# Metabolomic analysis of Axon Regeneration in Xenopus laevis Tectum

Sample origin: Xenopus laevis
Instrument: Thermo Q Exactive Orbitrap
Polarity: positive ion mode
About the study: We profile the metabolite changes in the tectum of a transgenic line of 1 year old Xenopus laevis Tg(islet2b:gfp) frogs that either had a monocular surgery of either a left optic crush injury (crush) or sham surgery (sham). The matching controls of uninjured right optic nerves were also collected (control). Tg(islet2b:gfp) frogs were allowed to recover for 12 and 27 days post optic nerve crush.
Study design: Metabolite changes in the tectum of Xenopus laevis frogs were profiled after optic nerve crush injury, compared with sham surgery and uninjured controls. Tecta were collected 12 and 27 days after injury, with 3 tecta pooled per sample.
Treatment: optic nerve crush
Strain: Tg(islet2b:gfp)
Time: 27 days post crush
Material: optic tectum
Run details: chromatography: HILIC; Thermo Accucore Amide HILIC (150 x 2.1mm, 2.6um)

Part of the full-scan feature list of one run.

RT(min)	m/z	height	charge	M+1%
13.69	403.192	2.5e5	-	-
13.69	106.086	2.5e5	-	-
13.69	387.086	2.5e5	1	22
13.69	270.314	2.3e5	-	-
13.69	400.304	2.3e5	-	-
13.69	581.364	2.2e5	1	37
13.69	90.092	2.2e5	-	-
13.69	560.414	2.2e5	-	-
13.69	142.159	2.2e5	-	-
13.69	602.235	2.1e5	-	-
13.69	346.309	2.1e5	-	-
13.69	371.091	2.0e5	1	20
13.69	337.145	2.0e5	1	23
13.69	158.153	1.9e5	-	-
13.69	368.424	1.9e5	1	35
13.69	305.302	1.9e5	-	-
13.69	481.260	1.9e5	1	25
13.69	366.284	1.8e5	-	-
13.69	408.243	1.8e5	-	-
13.69	526.429	1.8e5	-	-
13.69	625.390	1.8e5	1	48
13.69	840.565	1.8e5	1	29
13.69	114.066	1.8e5	-	-
13.69	550.627	1.8e5	1	35
13.69	495.089	1.7e5	1	27
13.69	239.148	1.7e5	-	-
13.69	391.192	1.7e5	-	-
13.69	368.263	1.7e5	-	-
13.69	614.482	1.7e5	-	-
13.69	278.232	1.7e5	-	-
13.69	468.388	1.7e5	-	-
13.69	309.226	1.7e5	-	-
13.69	525.286	1.6e5	-	-
13.69	384.294	1.6e5	-	-
13.69	181.169	1.6e5	-	-
13.69	424.362	1.5e5	-	-
13.69	438.377	1.5e5	-	-
13.69	608.383	1.5e5	-	-
13.69	512.414	1.5e5	-	-
13.69	378.197	1.5e5	-	-
13.69	116.107	1.5e5	-	-
13.69	417.207	1.5e5	-	-
13.69	570.455	1.4e5	-	-
13.69	380.336	1.4e5	-	-
13.69	460.310	1.4e5	-	-
13.69	604.440	1.4e5	-	-
13.69	380.212	1.4e5	-	-
13.69	482.403	1.4e5	-	-
13.69	202.179	1.4e5	-	-
13.69	97.040	1.4e5	-	-
13.69	394.351	1.4e5	-	-
13.69	286.309	1.4e5	-	-
13.69	556.440	1.3e5	-	-
13.69	127.123	1.3e5	-	-
13.69	318.291	1.3e5	-	-
13.69	669.416	1.3e5	1	60
13.69	322.134	1.3e5	-	-
13.69	449.286	1.3e5	-	-
13.69	226.164	1.3e5	-	-
13.69	713.442	1.2e5	1	25
13.69	600.466	1.2e5	-	-
13.69	75.094	1.2e5	-	-
13.76	74.097	1.6e6	-	-
13.78	83.061	4.3e5	-	-
13.78	113.107	3.6e5	-	-
13.92	284.330	1.1e6	-	-
13.92	168.157	8.1e5	1	4
13.92	331.207	1.2e5	1	17
13.94	125.107	3.4e5	-	-
13.94	139.122	2.6e5	-	-
13.94	153.138	2.0e5	-	-
13.95	83.061	1.3e6	-	-
13.95	81.045	2.0e5	-	-
13.95	87.092	1.6e5	-	-
13.99	352.181	1.4e6	1	24
13.99	324.150	1.1e6	1	21
13.99	144.982	4.7e5	-	-
13.99	296.242	4.6e5	1	16
13.99	193.133	3.8e5	1	11
13.99	240.180	3.7e5	1	13
13.99	251.184	3.4e5	1	11
13.99	196.205	3.2e5	-	-
13.99	250.200	3.1e5	1	12
13.99	268.211	2.6e5	1	14
13.99	278.231	2.5e5	1	14
13.99	336.273	2.2e5	1	15
13.99	222.169	2.0e5	-	-
13.99	238.200	1.4e5	-	-
13.99	195.122	1.4e5	-	-
13.99	337.145	1.3e5	1	19
14.08	102.091	4.0e5	-	-
14.11	167.154	1.6e6	1	10
14.11	298.309	9.4e5	1	21
14.11	282.314	6.1e5	1	19
14.11	146.980	6.1e5	1	5
14.11	146.117	5.2e5	1	6
14.11	304.299	5.2e5	1	20
14.11	300.325	4.4e5	1	18
14.11	256.299	4.3e5	1	17
14.11	118.122	3.9e5	1	8
14.11	132.102	2.7e5	-	-
14.11	203.175	2.3e5	1	10
14.11	296.294	2.1e5	1	20
14.11	217.104	1.3e5	-	-
14.11	312.288	1.3e5	-	-
14.13	102.128	1.5e6	1	7
14.13	88.112	1.5e6	1	5
14.13	352.181	1.4e6	1	26
14.13	105.042	1.3e6	1	4
14.13	332.330	1.2e6	1	25
14.13	125.107	1.1e6	1	8
14.13	324.150	1.0e6	1	23
14.13	308.242	1.0e6	1	19
14.13	75.100	8.9e5	-	-
14.13	105.110	8.4e5	-	-
14.13	100.112	8.0e5	1	7
14.13	576.408	7.3e5	1	27
14.13	130.159	7.1e5	1	7
14.13	81.045	6.6e5	1	3
14.13	620.434	6.6e5	1	34
14.13	532.382	6.6e5	1	29
14.13	196.205	6.5e5	1	13
14.13	182.190	6.4e5	1	12
14.13	79.990	6.0e5	-	-
14.13	139.122	5.8e5	1	9
14.13	664.460	5.3e5	1	41
14.13	488.356	5.0e5	1	25
14.13	123.079	4.9e5	1	6
14.13	95.061	4.5e5	-	-
14.13	360.361	4.2e5	1	19
14.13	240.179	4.1e5	1	9
14.13	300.200	4.0e5	1	15
14.13	193.133	4.0e5	1	8
14.13	296.242	3.8e5	1	15
14.13	344.226	3.7e5	-	-
14.13	141.138	3.7e5	1	9
14.13	153.138	3.7e5	1	8
14.13	256.174	3.6e5	1	12
14.13	353.144	3.6e5	1	31
14.13	273.166	3.5e5	1	10
14.13	708.486	3.4e5	1	46
14.13	97.076	3.3e5	-	-
14.13	263.088	3.3e5	1	20
14.13	250.200	3.1e5	-	-
14.13	388.252	2.9e5	1	23
14.13	114.128	2.7e5	-	-
14.13	222.169	2.7e5	1	8
14.13	268.211	2.7e5	1	12
14.13	251.184	2.6e5	1	12
14.13	432.278	2.6e5	1	19
14.13	336.273	2.6e5	1	14
14.13	212.148	2.5e5	1	8
14.13	752.512	2.5e5	1	31
14.13	444.330	2.4e5	1	16
14.13	476.304	2.0e5	1	22
14.13	389.176	2.0e5	1	30
14.13	278.231	1.9e5	-	-
14.13	326.252	1.8e5	1	22
14.13	97.040	1.7e5	-	-
14.13	116.107	1.6e5	-	-
14.13	796.538	1.6e5	1	43
14.13	90.092	1.5e5	-	-
14.13	82.053	1.5e5	-	-
14.13	305.156	1.5e5	-	-
14.13	118.086	1.4e5	-	-
14.13	291.215	1.4e5	1	15
14.13	337.145	1.4e5	1	14
14.13	328.231	1.4e5	-	-
14.13	346.309	1.3e5	1	22
14.13	215.125	1.3e5	-	-
14.13	278.066	1.3e5	2	28
14.13	313.197	1.3e5	1	19
14.13	354.283	1.3e5	-	-
14.13	277.113	1.3e5	1	24
14.13	106.086	1.3e5	-	-
14.13	472.361	1.2e5	1	22
14.13	391.192	1.2e5	-	-
14.13	460.274	1.2e5	1	32
14.27	332.330	1.5e6	1	22
14.27	282.314	1.2e6	1	20
14.27	304.299	9.8e5	1	23
14.27	300.325	8.4e5	1	21
14.27	353.144	5.1e5	1	24
14.27	263.088	4.7e5	1	21
14.27	217.104	4.1e5	1	10
14.27	360.361	3.8e5	1	26
14.27	312.288	2.5e5	1	20
14.27	215.125	2.3e5	1	9
14.27	277.113	2.2e5	1	23
14.27	342.335	2.2e5	1	21
14.27	280.299	1.4e5	1	22
14.27	328.232	1.3e5	1	19
14.27	337.145	1.3e5	1	19
14.27	318.278	1.2e5	1	24
14.27	255.156	1.2e5	-	-
14.27	409.182	1.2e5	-	-
14.28	111.092	1.4e6	1	6
14.28	105.042	1.2e6	1	5
14.28	146.117	1.0e6	1	7
14.28	102.128	9.6e5	1	6
14.28	324.150	9.6e5	1	23
14.28	83.061	9.0e5	1	6
14.28	273.166	8.6e5	1	13
14.28	256.299	8.2e5	1	19
14.28	132.101	6.0e5	1	7
14.28	87.100	5.5e5	-	-
14.28	118.122	5.3e5	1	6
14.28	139.122	5.3e5	1	10
14.28	100.112	5.1e5	-	-
14.28	296.294	4.3e5	1	19
14.28	153.138	4.3e5	1	9
14.28	203.175	3.9e5	1	10
14.28	79.990	3.9e5	-	-
14.28	95.061	3.6e5	-	-
14.28	313.197	3.4e5	1	16
14.28	296.242	3.0e5	1	14
14.28	116.107	3.0e5	-	-
14.28	97.076	2.8e5	-	-
14.28	155.144	2.6e5	-	-
14.28	305.156	2.6e5	1	10
14.28	81.045	2.5e5	-	-
14.28	103.095	2.4e5	-	-
14.28	336.273	2.3e5	1	17
14.28	123.079	2.2e5	-	-
14.28	261.130	2.2e5	1	10
14.28	346.309	1.9e5	1	22
14.28	89.116	1.9e5	-	-
14.28	251.184	1.9e5	-	-
14.28	331.208	1.8e5	1	15
14.28	270.278	1.8e5	1	16
14.28	119.118	1.8e5	-	-
14.28	597.337	1.7e5	1	34
14.28	158.153	1.5e5	-	-
14.28	641.363	1.5e5	1	37
14.28	118.086	1.5e5	-	-
14.28	314.304	1.4e5	-	-
14.28	553.311	1.4e5	1	29
14.28	349.182	1.4e5	1	16
14.28	172.169	1.3e5	-	-
14.28	101.107	1.3e5	-	-
14.28	127.123	1.3e5	-	-
14.28	365.156	1.3e5	1	16
14.34	105.042	9.3e5	-	-
14.34	83.061	8.0e5	-	-
14.34	79.990	4.4e5	-	-
14.34	87.092	2.0e5	-	-
14.35	621.438	1.6e5	1	19
14.46	284.330	1.1e6	-	-
14.51	97.076	2.3e5	-	-
14.53	324.150	8.6e5	1	21
14.53	280.096	3.3e5	-	-
14.53	240.180	2.8e5	-	-
14.53	296.242	2.8e5	1	15
14.55	144.982	1.7e5	-	-
14.60	298.309	1.0e6	1	21
14.60	167.154	9.0e5	1	11
14.60	146.980	6.4e5	-	-
14.60	146.117	5.5e5	1	7
14.60	304.299	5.1e5	1	25
14.60	273.166	3.9e5	1	12
14.60	256.299	3.9e5	1	19
14.60	132.102	3.5e5	1	9
14.60	217.104	2.4e5	-	-
14.60	296.294	2.2e5	1	22
14.60	116.107	1.7e5	-	-
14.60	342.335	1.5e5	1	24
14.60	312.288	1.4e5	-	-
14.60	155.144	1.3e5	-	-
14.62	102.091	1.7e6	1	4
14.62	324.150	1.6e6	1	20
14.62	352.181	1.5e6	1	27
14.62	102.128	1.2e6	1	7
14.62	125.107	1.1e6	1	7
14.62	105.042	1.0e6	-	-
14.62	332.330	1.0e6	1	23
14.62	88.112	1.0e6	1	5
14.62	100.112	7.8e5	1	9
14.62	81.045	7.6e5	1	5
14.62	308.242	7.0e5	1	17
14.62	123.079	7.0e5	1	7
14.62	130.159	7.0e5	1	12
14.62	282.314	6.5e5	1	19
14.62	105.110	6.2e5	-	-
14.62	240.180	5.8e5	1	11
14.62	97.076	5.7e5	1	4
14.62	95.061	5.5e5	1	9
14.62	193.133	5.2e5	1	11
14.62	118.122	5.1e5	1	6
14.62	300.325	4.3e5	1	23
14.62	87.092	4.2e5	1	8
14.62	296.242	4.2e5	1	15
14.62	79.990	4.0e5	-	-
14.62	139.122	3.9e5	1	8
14.62	141.138	3.9e5	1	7
14.62	222.169	3.6e5	1	8
14.62	360.361	3.6e5	1	19
14.62	250.200	3.4e5	1	20
14.62	203.175	2.8e5	-	-
14.62	389.176	2.7e5	1	23
14.62	212.148	2.7e5	-	-
14.62	268.211	2.7e5	1	10
14.62	115.123	2.7e5	-	-
14.62	251.184	2.6e5	1	14
14.62	114.128	2.5e5	-	-
14.62	256.174	2.5e5	1	14
14.62	336.273	2.3e5	1	22
14.62	391.192	2.3e5	1	12
14.62	278.231	2.0e5	-	-
14.62	97.040	1.8e5	-	-
14.62	118.086	1.8e5	-	-
14.62	215.125	1.7e5	-	-
14.62	313.197	1.6e5	-	-
14.62	195.122	1.6e5	-	-
14.62	90.092	1.6e5	-	-
14.62	82.053	1.5e5	-	-
14.62	305.156	1.5e5	-	-
14.62	444.330	1.5e5	-	-
14.62	106.086	1.3e5	-	-
14.62	158.153	1.3e5	-	-
14.74	167.154	2.6e5	-	-
14.76	113.107	1.5e6	-	-
14.83	83.061	9.1e5	1	6
14.83	102.128	7.9e5	1	6
14.83	87.100	5.9e5	-	-
14.83	97.076	5.0e5	-	-
14.83	100.112	4.0e5	-	-
14.83	203.175	3.4e5	1	10
14.83	95.061	3.4e5	-	-
14.83	103.095	2.2e5	-	-
14.83	116.107	2.2e5	-	-
14.83	123.079	2.1e5	-	-
14.83	81.045	2.0e5	-	-
14.83	89.116	1.7e5	-	-
14.83	553.311	1.3e5	1	23
14.84	279.092	1.4e6	1	18
14.84	298.309	1.1e6	1	20
14.84	352.181	1.1e6	1	24
14.84	167.154	1.0e6	1	9
14.84	332.330	8.3e5	1	26
14.84	282.314	7.9e5	1	19
14.84	146.117	7.0e5	1	9
14.84	273.166	5.9e5	1	11
14.84	300.325	5.9e5	1	18
14.84	304.298	5.6e5	1	19
14.84	144.982	5.3e5	1	4
14.84	256.299	4.9e5	1	15
14.84	132.101	4.2e5	-	-
14.84	217.104	3.7e5	1	8
14.84	118.122	3.6e5	-	-
14.84	296.293	2.7e5	1	23
14.84	153.138	2.7e5	-	-
14.84	313.197	2.7e5	1	12
14.84	215.125	2.6e5	-	-
14.84	360.361	2.2e5	-	-
14.84	118.086	1.9e5	-	-
14.84	312.288	1.8e5	1	18
14.84	155.144	1.8e5	-	-
14.84	193.133	1.7e5	-	-
14.84	342.335	1.6e5	1	20
14.84	261.130	1.5e5	-	-
14.84	277.113	1.3e5	1	19
14.84	325.153	1.3e5	1	11
14.84	336.273	1.3e5	-	-
14.84	346.309	1.2e5	1	27
14.90	79.990	8.1e5	-	-
14.90	105.110	8.0e5	-	-
14.98	240.180	1.3e6	1	12
14.98	296.242	1.1e6	1	14
14.98	87.092	1.1e6	-	-
14.98	95.061	9.7e5	-	-
14.98	282.314	8.4e5	1	20
14.98	300.325	6.0e5	-	-
14.98	250.200	5.7e5	-	-
14.98	212.148	5.7e5	-	-
14.98	251.184	5.5e5	-	-
14.98	87.100	3.5e5	-	-
14.98	313.197	3.0e5	-	-
14.98	296.293	2.7e5	1	24
14.98	278.231	2.7e5	-	-
14.98	299.312	2.6e5	-	-
14.98	305.302	2.3e5	-	-
14.98	337.145	2.0e5	-	-
14.98	350.165	1.9e5	-	-
14.98	597.337	1.9e5	-	-
14.98	641.363	1.8e5	1	38
14.98	535.836	1.8e5	-	-
14.98	322.134	1.7e5	-	-
14.98	121.016	1.6e5	-	-
14.98	286.337	1.6e5	-	-
14.98	101.107	1.6e5	-	-
14.98	553.311	1.6e5	-	-
14.98	278.066	1.6e5	-	-
14.98	378.196	1.6e5	-	-
14.98	342.335	1.6e5	-	-
14.98	155.144	1.4e5	-	-
14.98	350.325	1.4e5	-	-
14.98	365.156	1.3e5	-	-
14.98	685.389	1.3e5	-	-
14.98	255.156	1.2e5	-	-
